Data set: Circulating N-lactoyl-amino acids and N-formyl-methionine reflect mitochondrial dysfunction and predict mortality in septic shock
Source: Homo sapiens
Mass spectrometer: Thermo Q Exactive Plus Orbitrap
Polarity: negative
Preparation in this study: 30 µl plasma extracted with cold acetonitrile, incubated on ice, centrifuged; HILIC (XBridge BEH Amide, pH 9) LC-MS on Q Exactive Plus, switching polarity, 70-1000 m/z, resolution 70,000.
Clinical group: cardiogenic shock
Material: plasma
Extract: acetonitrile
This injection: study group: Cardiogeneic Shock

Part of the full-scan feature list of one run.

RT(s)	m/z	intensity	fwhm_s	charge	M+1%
87	121.030	7.6e5	6	-	-
87	72.009	6.3e5	8	-	-
87	237.150	6.0e5	5	-	-
87	303.233	4.2e5	4	-	-
87	225.070	4.1e5	5	2	16
87	155.062	3.8e5	5	-	-
87	269.213	3.6e5	6	1	18
87	156.067	3.6e5	5	-	-
87	299.260	3.5e5	5	-	-
87	206.997	3.4e5	6	-	-
87	230.013	3.4e5	8	-	-
87	385.170	3.4e5	5	-	-
87	188.987	3.0e5	5	-	-
87	130.066	2.6e5	5	-	-
87	583.257	1.7e5	6	-	-
87	211.171	1.7e5	5	-	-
87	225.060	1.7e5	5	-	-
87	202.018	1.6e5	5	-	-
87	193.091	1.6e5	5	-	-
87	108.046	1.5e5	6	-	-
87	233.013	1.3e5	8	-	-
87	246.992	1.2e5	5	-	-
87	555.442	9.8e4	6	-	-
87	79.957	9.4e4	12	-	-
87	559.473	9.0e4	7	-	-
87	159.058	8.0e4	6	-	-
87	136.040	7.6e4	18	-	-
87	160.041	7.5e4	14	-	-
87	529.427	7.1e4	6	-	-
87	179.072	6.4e4	15	-	-
87	244.932	4.6e4	7	-	-
89	312.823	6.3e5	11	-	-
89	195.139	5.2e5	6	-	-
89	185.155	5.0e5	5	-	-
89	232.060	3.6e5	5	-	-
89	212.075	3.4e5	113	-	-
89	146.061	3.1e5	5	-	-
89	181.982	2.5e5	6	-	-
89	291.125	2.2e5	5	2	33
89	329.176	2.2e5	8	-	-
89	155.874	2.1e5	5	-	-
89	293.213	1.8e5	6	-	-
89	419.208	1.8e5	5	-	-
89	191.108	1.3e5	12	-	-
89	267.197	1.3e5	8	-	-
89	190.051	1.2e5	6	-	-
89	176.072	1.2e5	11	-	-
89	850.597	1.1e5	5	-	-
89	179.035	7.4e4	8	-	-
89	319.228	7.3e4	6	-	-
89	113.061	6.5e4	13	-	-
90	142.051	7.5e5	7	1	8
90	87.045	5.8e5	18	-	-
90	892.608	3.9e5	6	1	60
90	852.615	2.8e5	7	1	53
90	257.046	2.1e5	7	-	-
90	890.593	2.0e5	6	1	55
90	311.223	1.6e5	13	-	-
90	93.400	1.3e5	4	-	-
90	849.577	1.2e5	7	-	-
90	185.028	1.1e5	8	-	-
90	854.592	6.8e4	6	-	-
90	571.438	4.3e4	5	-	-
91	271.228	4.7e5	9	1	17
91	193.124	4.1e5	7	1	18
91	182.991	3.5e5	7	-	-
91	309.171	2.4e5	7	1	23
91	331.192	2.4e5	6	-	-
91	838.561	2.3e5	6	1	48
91	573.453	2.3e5	8	1	37
91	847.560	1.6e5	5	1	49
91	404.209	1.6e5	6	-	-
91	575.470	1.6e5	9	-	-
91	826.598	1.5e5	6	-	-
91	851.596	1.5e5	7	-	-
91	378.193	1.4e5	6	-	-
91	105.960	1.1e5	7	-	-
91	446.219	1.0e5	5	-	-
91	209.119	8.0e4	13	-	-
91	218.013	7.5e4	11	-	-
91	93.512	7.4e4	6	-	-
91	269.140	7.2e4	6	-	-
91	196.025	6.0e4	5	-	-
91	181.124	5.3e4	6	-	-
91	207.103	5.0e4	19	-	-
91	155.083	4.9e4	6	-	-
91	233.082	4.1e4	7	-	-
92	221.155	5.7e5	7	-	-
92	774.545	4.4e5	6	1	44
92	222.992	4.0e5	9	-	-
92	823.562	4.0e5	7	1	40
92	593.480	3.4e5	7	1	37
92	772.530	3.2e5	6	1	55
92	93.035	3.1e5	7	-	-
92	445.333	2.9e5	6	1	27
92	788.523	2.7e5	5	-	-
92	173.072	2.7e5	8	-	-
92	241.181	2.6e5	9	-	-
92	239.166	2.6e5	8	-	-
92	220.147	2.1e5	7	-	-
